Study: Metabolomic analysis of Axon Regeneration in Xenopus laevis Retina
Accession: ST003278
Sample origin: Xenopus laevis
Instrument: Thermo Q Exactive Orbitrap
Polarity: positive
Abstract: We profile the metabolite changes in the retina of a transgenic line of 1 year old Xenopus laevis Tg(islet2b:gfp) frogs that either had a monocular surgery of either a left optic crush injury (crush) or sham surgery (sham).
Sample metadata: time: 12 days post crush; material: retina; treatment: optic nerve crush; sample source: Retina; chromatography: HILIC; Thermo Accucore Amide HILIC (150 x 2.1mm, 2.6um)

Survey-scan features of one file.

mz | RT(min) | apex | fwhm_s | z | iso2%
389.2562 | 0.80 | 9.5e4 | 5 | - | -
462.2968 | 0.80 | 9.1e4 | 4 | - | -
312.2160 | 0.80 | 8.5e4 | 4 | - | -
81.0464 | 0.80 | 8.2e4 | 17 | - | -
278.0665 | 0.80 | 7.8e4 | 6 | - | -
278.2320 | 0.80 | 7.4e4 | 5 | - | -
736.5410 | 0.81 | 1.6e5 | 9 | - | -
369.3507 | 0.81 | 1.0e5 | 6 | - | -
210.1695 | 0.81 | 8.6e4 | 12 | - | -
81.0459 | 0.83 | 1.4e5 | 4 | - | -
477.4038 | 0.83 | 7.7e4 | 6 | - | -
282.1329 | 0.85 | 4.5e5 | 4 | - | -
164.0397 | 0.87 | 2.2e5 | 4 | - | -
708.5098 | 0.88 | 1.0e6 | 18 | 1 | 13
475.3882 | 0.88 | 3.1e5 | 17 | 1 | -
576.3306 | 0.88 | 3.1e5 | 20 | - | -
497.3724 | 0.88 | 2.4e5 | 15 | - | -
203.1750 | 0.88 | 2.1e5 | 16 | - | -
119.1179 | 0.88 | 1.5e5 | 16 | - | -
426.3565 | 0.88 | 9.9e4 | 9 | - | -
129.1021 | 0.88 | 7.1e4 | 21 | - | -
220.0898 | 0.90 | 8.8e5 | 12 | - | -
181.0603 | 0.92 | 1.1e5 | 9 | - | -
663.4515 | 0.94 | 1.5e5 | 14 | - | -
209.1209 | 0.94 | 1.2e5 | 15 | - | -
941.5371 | 0.94 | 1.0e5 | 12 | - | -
472.3388 | 0.94 | 8.1e4 | 12 | - | -
447.3570 | 0.95 | 8.4e5 | 14 | 1 | -
867.5236 | 0.95 | 6.8e5 | 13 | - | -
493.3412 | 0.95 | 6.5e5 | 13 | 1 | -
421.3412 | 0.95 | 6.4e5 | 14 | 1 | -
467.3258 | 0.95 | 6.2e5 | 13 | 1 | -
412.3411 | 0.95 | 6.2e5 | 14 | - | -
353.2676 | 0.95 | 5.6e5 | 13 | 1 | -
419.3257 | 0.95 | 5.4e5 | 14 | - | -
548.2992 | 0.95 | 5.0e5 | 13 | - | -
449.3725 | 0.95 | 4.8e5 | 16 | 1 | -
448.2835 | 0.95 | 3.6e5 | 12 | - | -
424.3047 | 0.95 | 3.6e5 | 12 | 1 | -
416.2136 | 0.95 | 3.6e5 | 10 | - | -
495.3568 | 0.95 | 3.4e5 | 15 | 1 | -
521.3726 | 0.95 | 3.1e5 | 17 | 1 | -
267.2100 | 0.95 | 3.0e5 | 13 | - | -
316.2025 | 0.95 | 2.8e5 | 13 | - | -
396.2734 | 0.95 | 2.4e5 | 9 | - | -
449.2865 | 0.95 | 2.4e5 | 15 | - | -
416.2761 | 0.95 | 2.3e5 | 13 | - | -
425.3654 | 0.95 | 2.2e5 | 8 | - | -
698.5336 | 0.95 | 2.2e5 | 14 | - | -
363.2883 | 0.95 | 2.2e5 | 12 | - | -
445.3413 | 0.95 | 2.1e5 | 12 | - | -
441.3197 | 0.95 | 1.9e5 | 10 | - | -
470.3447 | 0.95 | 1.8e5 | 14 | - | -
431.3834 | 0.95 | 1.7e5 | 10 | - | -
298.1918 | 0.95 | 1.7e5 | 17 | - | -
446.2526 | 0.95 | 1.7e5 | 14 | - | -
453.3240 | 0.95 | 1.6e5 | 18 | - | -
112.0758 | 0.95 | 1.6e5 | 13 | - | -
423.3093 | 0.95 | 1.4e5 | 10 | - | -
523.3882 | 0.95 | 1.4e5 | 15 | - | -
846.4404 | 0.95 | 1.4e5 | 12 | - | -
450.2031 | 0.95 | 1.4e5 | 9 | - | -
365.2677 | 0.95 | 1.3e5 | 12 | - | -
351.3289 | 0.95 | 1.3e5 | 28 | - | -
221.1103 | 0.95 | 1.3e5 | 9 | - | -
219.0563 | 0.95 | 1.2e5 | 8 | - | -
577.3339 | 0.95 | 1.2e5 | 19 | - | -
869.5307 | 0.95 | 1.2e5 | 10 | - | -
473.3728 | 0.95 | 1.1e5 | 9 | - | -
698.4976 | 0.95 | 1.1e5 | 10 | - | -
301.1162 | 0.95 | 1.0e5 | 7 | - | -
443.3255 | 0.95 | 1.0e5 | 14 | - | -
476.3568 | 0.95 | 9.9e4 | 12 | - | -
474.2670 | 0.95 | 9.8e4 | 18 | - | -
992.7365 | 0.95 | 9.8e4 | 13 | - | -
221.0929 | 0.95 | 9.7e4 | 8 | - | -
220.0977 | 0.95 | 9.6e4 | 8 | - | -
518.3671 | 0.95 | 9.3e4 | 6 | - | -
752.5139 | 0.95 | 8.6e4 | 13 | - | -
730.5391 | 0.95 | 8.1e4 | 6 | - | -
580.3305 | 0.97 | 1.4e5 | 8 | - | -
276.1588 | 0.97 | 1.1e5 | 10 | - | -
164.0396 | 0.99 | 6.1e5 | 7 | - | -
88.1125 | 0.99 | 3.8e5 | 6 | - | -
106.0864 | 0.99 | 3.0e5 | 31 | - | -
313.0819 | 0.99 | 1.9e5 | 13 | - | -
348.1922 | 0.99 | 1.9e5 | 13 | - | -
477.3425 | 0.99 | 1.8e5 | 8 | - | -
449.3475 | 0.99 | 1.7e5 | 22 | - | -
103.0949 | 0.99 | 1.6e5 | 14 | - | -
487.3593 | 0.99 | 1.5e5 | 5 | - | -
149.0918 | 0.99 | 1.3e5 | 12 | - | -
479.3581 | 0.99 | 9.5e4 | 6 | - | -
122.0712 | 0.99 | 8.3e4 | 10 | - | -
482.4039 | 1.01 | 9.7e5 | 14 | 1 | -
328.1105 | 1.01 | 8.9e5 | 12 | 1 | -
206.1019 | 1.01 | 8.7e5 | 13 | - | -
410.3466 | 1.01 | 8.6e5 | 10 | 1 | -
381.2989 | 1.01 | 8.4e5 | 13 | 1 | -
221.0738 | 1.01 | 7.6e5 | 13 | 1 | -
366.3205 | 1.01 | 7.1e5 | 15 | 1 | -
444.3073 | 1.01 | 6.8e5 | 21 | 1 | -
468.3884 | 1.01 | 6.3e5 | 13 | 1 | -
437.1924 | 1.01 | 5.8e5 | 10 | 1 | -
469.3413 | 1.01 | 5.7e5 | 14 | - | -
148.0965 | 1.01 | 5.6e5 | 16 | - | -
440.3571 | 1.01 | 5.4e5 | 8 | 1 | -
350.3255 | 1.01 | 5.3e5 | 19 | - | -
299.1998 | 1.01 | 5.2e5 | 10 | - | -
452.3208 | 1.01 | 5.1e5 | 14 | - | -
163.1114 | 1.01 | 4.8e5 | 12 | - | -
462.2746 | 1.01 | 4.7e5 | 13 | - | -
512.4145 | 1.01 | 4.6e5 | 13 | 1 | -
245.1101 | 1.01 | 4.5e5 | 19 | - | -
166.0859 | 1.01 | 4.5e5 | 17 | - | -
376.2580 | 1.01 | 4.1e5 | 16 | 1 | -
868.5271 | 1.01 | 3.8e5 | 12 | - | -
484.3829 | 1.01 | 3.6e5 | 7 | - | -
368.1418 | 1.01 | 3.4e5 | 13 | - | -
473.2635 | 1.01 | 3.3e5 | 13 | - | -
408.3674 | 1.01 | 3.3e5 | 9 | - | -
528.4094 | 1.01 | 3.1e5 | 12 | - | -
305.1674 | 1.01 | 3.1e5 | 10 | - | -
603.3212 | 1.01 | 3.0e5 | 10 | - | -
283.2049 | 1.01 | 2.9e5 | 12 | - | -
315.1947 | 1.01 | 2.8e5 | 12 | - | -
190.1070 | 1.01 | 2.8e5 | 16 | - | -
295.1004 | 1.01 | 2.7e5 | 12 | - | -
384.3098 | 1.01 | 2.6e5 | 15 | - | -
305.1738 | 1.01 | 2.4e5 | 13 | - | -
422.3829 | 1.01 | 2.3e5 | 19 | - | -
452.3935 | 1.01 | 2.3e5 | 8 | - | -
682.4854 | 1.01 | 2.3e5 | 13 | - | -
600.4666 | 1.01 | 2.3e5 | 9 | - | -
433.2840 | 1.01 | 2.2e5 | 14 | - | -
335.1316 | 1.01 | 2.2e5 | 9 | - | -
265.1791 | 1.01 | 2.2e5 | 13 | - | -
207.1123 | 1.01 | 2.2e5 | 23 | - | -
619.2822 | 1.01 | 2.2e5 | 10 | - | -
482.2888 | 1.01 | 2.0e5 | 9 | - | -
297.1049 | 1.01 | 1.7e5 | 14 | - | -
464.2784 | 1.01 | 1.6e5 | 12 | - | -
308.2787 | 1.01 | 1.6e5 | 13 | - | -
283.1256 | 1.01 | 1.5e5 | 12 | - | -
226.1280 | 1.01 | 1.5e5 | 17 | - | -
323.1844 | 1.01 | 1.5e5 | 13 | - | -
480.2734 | 1.01 | 1.4e5 | 7 | - | -
526.3574 | 1.01 | 1.4e5 | 12 | - | -
263.1206 | 1.01 | 1.2e5 | 9 | - | -
546.3985 | 1.01 | 1.2e5 | 25 | - | -
383.1591 | 1.01 | 1.2e5 | 13 | - | -
228.1953 | 1.01 | 1.2e5 | 12 | - | -
590.4247 | 1.01 | 1.2e5 | 32 | - | -
495.0894 | 1.01 | 1.1e5 | 16 | - | -
634.4508 | 1.01 | 1.1e5 | 23 | - | -
461.3473 | 1.01 | 1.1e5 | 12 | - | -
440.2664 | 1.01 | 1.1e5 | 22 | - | -
644.4927 | 1.01 | 1.1e5 | 24 | - | -
399.3070 | 1.01 | 1.0e5 | 9 | - | -
571.3547 | 1.01 | 1.0e5 | 6 | - | -
699.5372 | 1.01 | 1.0e5 | 9 | - | -
249.1049 | 1.01 | 1.0e5 | 7 | - | -
478.2345 | 1.01 | 9.9e4 | 12 | - | -
441.3102 | 1.01 | 9.2e4 | 14 | - | -
210.1484 | 1.01 | 9.2e4 | 7 | - | -
341.1486 | 1.01 | 8.6e4 | 8 | - | -
510.4352 | 1.01 | 8.4e4 | 8 | - | -
321.2416 | 1.02 | 1.0e6 | 10 | 1 | -
208.1175 | 1.02 | 1.0e6 | 15 | - | -
380.3360 | 1.02 | 7.9e5 | 15 | 1 | -
454.3727 | 1.02 | 7.7e5 | 8 | 1 | -
424.3621 | 1.02 | 7.5e5 | 14 | - | -
526.4301 | 1.02 | 7.0e5 | 12 | 1 | -
396.3310 | 1.02 | 6.8e5 | 9 | 1 | 16
352.3048 | 1.02 | 5.1e5 | 10 | 1 | -
498.3987 | 1.02 | 5.0e5 | 13 | 1 | -
453.1662 | 1.02 | 4.6e5 | 9 | 1 | -
206.0784 | 1.02 | 4.5e5 | 10 | - | -
430.3798 | 1.02 | 4.4e5 | 10 | - | -
570.4561 | 1.02 | 4.3e5 | 12 | - | -
252.1435 | 1.02 | 4.2e5 | 15 | - | -
282.1329 | 1.02 | 3.8e5 | 8 | - | -
400.3048 | 1.02 | 3.6e5 | 34 | 1 | -
206.0760 | 1.02 | 3.5e5 | 13 | - | -
336.3099 | 1.02 | 3.5e5 | 39 | - | -
322.2944 | 1.02 | 3.4e5 | 36 | - | -
383.2782 | 1.02 | 3.3e5 | 6 | - | -
556.4406 | 1.02 | 3.3e5 | 13 | - | -
283.1897 | 1.02 | 3.1e5 | 9 | - | -
220.1175 | 1.02 | 3.0e5 | 15 | - | -
317.2103 | 1.02 | 3.0e5 | 13 | - | -
99.0556 | 1.02 | 2.9e5 | 12 | - | -
295.0875 | 1.02 | 2.9e5 | 16 | - | -
614.4823 | 1.02 | 2.8e5 | 9 | - | -
281.0995 | 1.02 | 2.6e5 | 34 | - | -
389.2655 | 1.02 | 2.6e5 | 10 | - | -
224.1851 | 1.02 | 2.4e5 | 32 | - | -
149.0707 | 1.02 | 2.4e5 | 10 | - | -
274.1429 | 1.02 | 2.3e5 | 13 | - | -
346.2731 | 1.02 | 2.3e5 | 8 | - | -
